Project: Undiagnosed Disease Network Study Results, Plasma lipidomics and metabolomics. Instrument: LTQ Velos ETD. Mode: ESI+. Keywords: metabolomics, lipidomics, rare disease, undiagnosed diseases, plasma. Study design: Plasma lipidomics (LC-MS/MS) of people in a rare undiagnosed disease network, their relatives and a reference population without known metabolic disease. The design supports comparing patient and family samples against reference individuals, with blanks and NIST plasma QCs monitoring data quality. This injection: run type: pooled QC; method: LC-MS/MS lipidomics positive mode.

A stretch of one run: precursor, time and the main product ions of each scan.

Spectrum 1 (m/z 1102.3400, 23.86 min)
strong (>30%): 237.0790
medium (5-30%): 223.0634 238.0797 239.0758 311.0979
weak (<5%): 149.0447 163.0605 207.0317 207.0682 221.0840 224.0629 225.0435 281.0503 299.0616 312.0976 313.0961 355.0693

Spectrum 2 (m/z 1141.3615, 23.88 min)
strong (>30%): 823.6622 901.8187 1081.8602 1082.6390 1123.9338 1124.8535
medium (5-30%): 574.5148 602.4598 620.5153 788.3920 807.8004 824.8387 825.6928 826.8075 839.8643 841.9619 859.7288 864.3951 899.0026 902.8480 925.8089 958.0394 958.9348 985.4855 1001.9948 1036.0359 1039.7534 1053.9564 1057.5936 1065.9994 1066.9126 1083.6871 1088.9919 1098.9524 1105.8938 1106.6221

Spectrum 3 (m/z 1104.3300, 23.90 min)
strong (>30%): 237.0788 238.0796 239.0756
medium (5-30%): 223.0637
weak (<5%): 94.0157 113.8728 149.0447 163.0602 181.0689 206.0069 207.0333 207.0696 209.0658 221.0840 224.0632 225.0441 240.0772 265.9069 311.0949 312.0979 313.0972 332.6558 356.9006 373.9222 409.9974 494.7049 537.2478 565.7467 583.9841 601.5545 899.2236 929.4732

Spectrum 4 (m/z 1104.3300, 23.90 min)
strong (>30%): 1055.3719
medium (5-30%): 1054.6266
weak (<5%): 237.0564 238.1126 239.0984 757.3572 759.3879 831.3254 832.4601 833.4017 1053.0264 1053.7671

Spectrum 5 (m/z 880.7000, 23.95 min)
strong (>30%): 184.0137
medium (5-30%): 185.0398 820.6302
weak (<5%): 186.0251 592.5121 593.4883 594.5330 696.6603 821.6395 861.7356

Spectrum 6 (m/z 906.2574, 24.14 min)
strong (>30%): 149.0447 221.0842 225.0428 281.0506 299.0613 341.0175 355.0695 359.0279 429.0881
medium (5-30%): 147.0654 184.0731 207.0320 239.0946 266.9987 285.0091 326.9652 344.9758 400.9842 415.0362 418.9946 475.0024
weak (<5%): 167.0552 185.0767 209.0114 223.0631 227.0213 268.9794 295.1024 324.9846 339.0404 342.9954 460.9505 489.0553 534.9734

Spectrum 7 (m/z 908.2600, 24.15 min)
strong (>30%): 149.0446 221.0839 225.0425 281.0505 299.0609 341.0170 342.0169 343.0146 355.0689 356.0699 357.0670 359.0278
medium (5-30%): 147.0652 207.0321 222.0839 223.0798 226.0423 239.0942 266.9991 282.0513 283.0476 285.0088 286.0095 287.0056 300.0615 301.0580 360.0276 361.0258 400.9842 402.9803 415.0352 416.0369 417.0335 429.0895 430.0901 431.0868

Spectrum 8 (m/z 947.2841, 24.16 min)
strong (>30%): 837.7340 886.8016 887.7549 889.6567 911.8128 928.8530 929.6361
medium (5-30%): 423.2041 548.4713 563.6273 579.6241 586.4874 587.3540 645.6064 648.7099 662.0675 662.7235 689.1478 707.9336 757.7864 797.3777 809.8480 815.9763 816.8307 817.5991 826.5164 839.9049 858.1945 860.3372 864.7631 873.0643 890.8101 900.9976 902.8019 903.8286 918.8202

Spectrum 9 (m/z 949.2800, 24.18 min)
strong (>30%): 531.4597 633.4521 817.8784 837.9268 838.6916 863.7601 889.6926 919.3817 930.8206
medium (5-30%): 393.3120 476.3748 553.5530 559.2114 657.0952 658.0267 668.5988 696.2601 703.1373 710.5452 726.2335 798.7205 808.4748 816.8723 832.3127 852.0428 862.9061 864.7339 866.9969 885.2704 890.5794 891.9376 910.9785 912.9792 920.6989 932.0598 932.8382

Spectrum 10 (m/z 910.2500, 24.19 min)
strong (>30%): 149.0446 221.0840 222.0852 223.0805 225.0424 281.0503 283.0472 299.0616 301.0589 341.0168 342.0184 343.0151 355.0696 356.0696 357.0670 358.0684 359.0309 361.0255 431.0866
medium (5-30%): 147.0658 151.0412 184.0733 207.0317 227.0394 239.0953 282.0507 285.0075 287.0054 300.0613 344.0150 345.0133 360.0273 362.0265 402.9807 417.0339 430.0892

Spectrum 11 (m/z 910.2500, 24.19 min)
strong (>30%): 357.0468 429.0882 430.0880 431.0668 432.0958 433.0635
medium (5-30%): 280.9995 283.0705 341.0947 342.0287 342.9968 344.0282 355.0550 356.0109 358.1150 359.1118 891.7687 893.0629
weak (<5%): 221.0646 251.0450 266.9574 268.0957 269.0114 282.1908 298.9499 324.9955 326.0212 326.9909 345.0902 361.0475 505.1406 506.1503 635.5129 653.2825 871.6038 873.6923

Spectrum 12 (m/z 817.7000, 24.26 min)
strong (>30%): 184.0636
medium (5-30%): 185.0792 186.0780 799.7662

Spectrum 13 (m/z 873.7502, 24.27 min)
strong (>30%): 635.4501 690.5221 837.9778 855.9391 856.8472
medium (5-30%): 184.1617 413.4125 441.3361 558.6228 591.6576 599.6710 609.3232 615.5565 634.1729 657.2753 674.7147 688.9665 691.5778 705.6103 712.0923 732.8685 750.7116 757.6738 800.0676 813.8035 814.7640 815.7952 836.2663 838.8878 839.9041 844.2195 845.0007 848.2856 853.8044 855.2823 865.3372

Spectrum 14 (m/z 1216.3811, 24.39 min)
strong (>30%): 307.2554 549.3547 654.9700 659.6318 674.9498 743.0314 795.4539 837.6718 838.8069 839.7803 898.6111 935.4209 940.8832 948.6614 957.6960 971.9621 986.7961 996.6677 1031.7321 1055.3798 1107.8789 1129.0902 1149.8389 1157.0898 1157.9780 1158.7814 1170.9515 1171.6512 1173.2246 1176.9852 1181.9308 1199.2034 1200.0491
medium (5-30%): 335.7626 1039.7223 1126.9685

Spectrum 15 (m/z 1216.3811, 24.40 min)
strong (>30%): 764.7701 834.7454 837.8162 871.0948 1155.9109 1156.7706 1171.7200 1186.3906 1198.1777 1198.8417
medium (5-30%): 637.3561 681.5300 788.4438 797.7946 815.7064 838.8911 839.8066 853.5867 872.5410 880.4877 964.8624 965.7267 1002.9637 1016.0656 1044.0455 1054.3441 1096.8002 1114.1415 1140.0515 1140.9536 1151.8905 1157.7275 1175.8905 1176.9957 1178.7266 1180.0537

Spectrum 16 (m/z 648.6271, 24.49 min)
strong (>30%): 630.6014 648.6199
medium (5-30%): 631.4604
weak (<5%): 280.2316 282.2312 300.3323 410.4368 589.3658 612.6968 618.5958

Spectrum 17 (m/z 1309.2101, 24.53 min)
strong (>30%): 1189.1370 1277.1772 1293.0333
medium (5-30%): 1101.1632 1115.1210 1188.2581 1276.4855
weak (<5%): 1100.1385 1187.0763 1203.2170 1222.1995 1275.0819 1278.2296 1293.8723

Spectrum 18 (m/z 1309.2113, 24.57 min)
strong (>30%): 1188.0844 1276.0366 1292.2367
medium (5-30%): 1100.1219 1187.2166 1291.6024
weak (<5%): 1025.9591 1113.2816 1114.2009 1202.1812 1221.0123 1274.6775 1276.8387 1290.8173

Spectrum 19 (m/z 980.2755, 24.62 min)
strong (>30%): 149.0447 221.0842 225.0427 281.0506 299.0613 341.0174 355.0694 359.0279 415.0360
medium (5-30%): 147.0654 167.0550 207.0320 239.0945 266.9990 285.0090 326.9652 344.9760 400.9840 429.0883 475.0028
weak (<5%): 209.0114 223.0637 227.0219 265.0199 283.0323 295.1024 302.8742 324.9858 339.0342 342.9984 418.9957 460.9529 489.0532 503.1121 534.9705

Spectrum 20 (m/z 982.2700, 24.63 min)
strong (>30%): 147.0654 149.0446 221.0841 225.0426 239.0943 281.0505 282.0510 285.0090 299.0613 341.0172 342.0179 343.0154 355.0696 356.0705 357.0674 359.0276
medium (5-30%): 167.0550 207.0318 222.0846 223.0803 227.0386 266.9985 283.0478 300.0624 301.0586 326.9632 344.9751 360.0277 361.0257 400.9820 415.0356 416.0354 417.0339 429.0881 430.0883 431.0861

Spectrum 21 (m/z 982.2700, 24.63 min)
strong (>30%): 281.0545 341.0237 355.0993 429.0826 430.1417 431.1074 503.1521 504.1448 505.1282
medium (5-30%): 221.0996 267.0638 282.0661 283.0778 299.0082 299.9979 301.1208 325.0515 327.0486 342.0205 343.1264 356.0662 357.0630 359.0537 415.0631 417.1112 964.2507 965.1976
weak (<5%): 249.0442 250.9875 265.0663 268.0264 268.9639 295.0821 326.1778 502.2878 726.3879

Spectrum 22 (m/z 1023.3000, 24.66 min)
strong (>30%): 655.4775 705.6581 951.9342 963.4073 1005.0557 1006.0392
medium (5-30%): 231.1709 341.1193 359.1530 387.1917 442.2303 526.4338 589.9269 631.2616 635.1682 641.0283 647.5589 723.5945 735.5309 738.7320 761.5184 764.4597 781.5229 839.7417 842.5090 852.7733 893.7856 910.1549 938.6359 939.6625 944.9038 960.5301 981.1612 987.2652 1014.2838 1016.5414

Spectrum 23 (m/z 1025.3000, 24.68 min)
strong (>30%): 965.7970 1007.1652 1008.0163
medium (5-30%): 275.1440 341.2255 380.4599 491.7336 564.5026 585.6517 604.6964 647.9040 659.7385 660.6645 662.6632 680.1688 686.6113 705.6617 712.3691 723.5408 771.4352 778.1269 779.7023 837.8418 858.8937 867.8251 881.7715 895.7274 902.7696 964.2402 964.9385 966.8021 967.9524 979.1134 981.0791 989.2404 993.2619

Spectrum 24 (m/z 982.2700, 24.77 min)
strong (>30%): 281.0158 355.1590 429.0804 430.0803 431.1819 503.1272 504.1653 505.1077 965.2589
medium (5-30%): 221.0930 249.0490 266.9969 268.9425 282.0858 283.1026 299.0249 300.0835 301.1016 325.1285 340.9619 342.0126 343.0984 356.1755 357.0794 359.1607 416.1093 922.2717 964.2145
weak (<5%): 265.0318 268.0854 295.0730 360.9927 414.9619 417.0947 574.6573 577.3278

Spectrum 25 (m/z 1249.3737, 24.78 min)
strong (>30%): 237.0788
medium (5-30%): 163.0607 207.0684 223.0632 238.0798 239.0759 311.0967
weak (<5%): 149.0457 201.1526 221.0847 224.0629 225.0434 228.1845 263.9590 281.0493 318.2142 440.4203 596.7034 888.6119 889.7143 947.7040 1061.4491 1068.3654 1212.1042

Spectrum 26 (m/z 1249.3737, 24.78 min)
strong (>30%): 237.0787
medium (5-30%): 223.0631 238.0788 311.0977
weak (<5%): 122.8609 134.0908 149.0444 155.9569 160.1546 163.0601 170.9808 207.0294 207.0683 225.0428 240.9463 247.3057 355.0687 400.1146 400.1770 449.4556 452.8260 461.4557 482.3218 534.2678 551.8204 618.4219 686.9489 825.4734 1043.8751 1158.8632 1211.6821

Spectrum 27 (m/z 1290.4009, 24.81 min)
strong (>30%): 1015.2807 1119.8112 1133.1377 1170.9806 1187.3401 1202.9938 1231.0645 1243.8979 1249.6609 1255.2253 1255.9468 1273.0712
medium (5-30%): 309.1825 337.2432 405.8447 438.4824 467.3482 561.1841 646.7039 695.4285 762.4713 803.5308 848.8173 895.8568 917.8696 978.8030 1007.7405 1038.0507 1091.1056 1099.0889 1123.7002 1151.3757 1204.4208 1206.5818 1248.6970 1254.3174

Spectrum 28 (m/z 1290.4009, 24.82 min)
strong (>30%): 585.8640 634.6348 706.5068 807.5092 895.9370 975.0782 1075.9611 1087.0587 1130.7290 1157.1508 1205.9634 1232.0416 1233.5555 1237.0658 1261.4325 1272.2197 1273.0717
medium (5-30%): 484.4340 563.2720 592.4515 666.4359 799.7292 827.8777 848.9041 868.0798 878.0822 880.3732 907.7357 949.0270 968.8876 1011.2895 1088.7772 1212.4565 1246.0732 1258.3895 1274.3090

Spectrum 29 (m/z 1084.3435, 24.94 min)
strong (>30%): 237.0523
medium (5-30%): 238.0805 281.1646 311.1584 312.1835 355.1484 356.0772 371.2221 384.9958 429.0507 445.1537 446.2146 459.1526 503.2403 533.2311 607.2058 608.2755 682.4323 755.3113 830.3236 903.8845 1024.9733 1025.8397 1027.0186 1067.1049 1068.1619
weak (<5%): 295.1011 372.2122 386.1637 430.1262 504.2569 534.1597 978.2804 997.0944 1041.5220 1049.1429

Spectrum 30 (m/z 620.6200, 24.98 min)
strong (>30%): 264.2683 265.2716
medium (5-30%): 250.2529 251.2562 252.2696 253.2718 266.2766 282.2788 283.2823 354.3728 601.6099 602.6216
weak (<5%): 95.0852 109.1011 121.1011 135.1168 236.2368 237.2405 238.2535 239.2562 254.2751 268.2634 269.2666 284.2845 340.3567 355.3758 356.3794 379.3755

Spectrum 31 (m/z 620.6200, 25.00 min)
strong (>30%): 265.2924 601.7382 602.7122
medium (5-30%): 250.2966 251.3004 266.2889 589.6578 590.7126
weak (<5%): 253.2917 282.3414 283.3351 284.3164 354.4252 355.4135 603.6288

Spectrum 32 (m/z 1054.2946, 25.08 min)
strong (>30%): 149.0447 221.0840 225.0424 281.0505 285.0089 299.0611 341.0171 355.0693 356.0703 359.0278
medium (5-30%): 147.0654 167.0558 207.0320 222.0846 226.0432 239.0946 240.0970 266.9990 282.0511 286.0079 300.0614 326.9662 342.0178 344.9755 360.0285 400.9839 401.9823 415.0356 416.0368 429.0860 430.0864
weak (<5%): 150.0435 327.9614 418.9954 474.9974 476.0030

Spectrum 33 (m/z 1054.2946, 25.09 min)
strong (>30%): 149.0447 221.0841 225.0426 281.0506 285.0091 299.0612 341.0175 355.0695 359.0278 415.0358
medium (5-30%): 147.0654 167.0553 207.0321 239.0946 266.9989 326.9652 344.9756 400.9838 429.0880 475.0021
weak (<5%): 92.0230 113.9591 144.9315 208.0634 209.0111 265.0190 283.0312 295.1009 324.9862 355.8995 392.4237 418.9930 460.9498 489.0533 650.0425

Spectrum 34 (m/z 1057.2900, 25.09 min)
strong (>30%): 149.0447 221.0841 222.0845 225.0425 281.0505 282.0511 285.0089 299.0614 341.0171 343.0150 355.0693 356.0697 357.0668 359.0283
medium (5-30%): 147.0657 207.0317 223.0802 226.0427 239.0947 240.0959 266.9973 267.9993 283.0483 286.0100 300.0624 301.0587 342.0176 344.9741 358.0677 360.0270 361.0259 401.9888 415.0363 416.0372 417.0345 431.0870

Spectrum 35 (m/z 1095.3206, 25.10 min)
strong (>30%): 786.7998 912.1541 923.9306 976.0289 1035.8318 1037.1100 1037.9059 1061.2000 1077.0763 1077.9512 1079.1816
medium (5-30%): 313.3123 349.4006 416.5125 697.8497 735.1022 751.3793 760.5699 789.0525 790.0249 814.9454 826.8585 906.6175 934.7682 939.0101 942.1210 952.1180 964.2643 990.2896 1014.8406 1033.0933 1039.2045 1051.2059 1052.3778 1053.9736 1060.0549

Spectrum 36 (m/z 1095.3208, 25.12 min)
strong (>30%): 642.7632 690.5160 737.1046 787.7189 843.9256 900.9198 966.1808 1013.8283 1034.7349 1036.9719 1058.8608 1059.7419 1067.2385 1077.2688 1078.0392 1078.6897
medium (5-30%): 530.1670 613.2485 627.4861 706.4354 739.7930 765.3788 766.9310 783.4457 807.5455 814.0306 853.0682 877.6097 885.6564 890.4447 899.0962 1010.2537 1011.1229 1022.9700 1052.0905 1074.8765

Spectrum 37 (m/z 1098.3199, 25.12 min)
strong (>30%): 614.5117 665.7157 667.8247 727.8640 810.0344 821.7093 873.8696 900.0981 915.6151 956.0291 968.5167 998.1477 1039.2944 1040.0461 1050.8304 1068.8196 1080.1588 1081.1205
medium (5-30%): 599.5229 601.7573 635.6149 678.5390 691.2888 728.5993 731.0738 747.5424 768.6128 818.7423 841.7952 867.3244 872.5559 893.1275 920.4768 957.8785 1038.3838 1062.9276

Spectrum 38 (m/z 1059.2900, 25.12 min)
strong (>30%): 149.0448 221.0844 222.0846 223.0805 225.0432 281.0507 282.0515 283.0484 299.0616 300.0619 301.0586 341.0172 342.0174 343.0148 355.0695 356.0703 357.0677 358.0681 361.0257
medium (5-30%): 147.0658 150.0431 151.0415 207.0325 226.0439 227.0394 239.0948 266.9984 284.0480 285.0091 286.0097 287.0061 344.0165 359.0308 360.0294 417.0345 418.0347

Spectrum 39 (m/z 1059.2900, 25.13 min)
strong (>30%): 283.0596 355.0958 356.0825 357.0793 358.0620 431.0800 432.0856 505.1299 506.1355 1042.2457
medium (5-30%): 267.0649 268.0790 268.9815 281.1322 282.0130 284.0267 284.9960 299.1126 300.0665 341.0175 342.0116 342.9870 344.0385 359.0676 360.0334 429.1045 430.1233 433.0956 434.0911 503.1169 504.1349 507.1392 508.1941 579.2838 580.2380 1040.9403

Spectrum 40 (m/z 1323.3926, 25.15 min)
strong (>30%): 237.0788
medium (5-30%): 207.0686 223.0634 238.0793 239.0767
weak (<5%): 109.9863 149.0450 163.0602 191.0404 193.9296 196.8459 221.0829 225.0416 253.0026 311.0964 321.0067 368.1529 525.5877 585.0737 590.0488 1204.5015
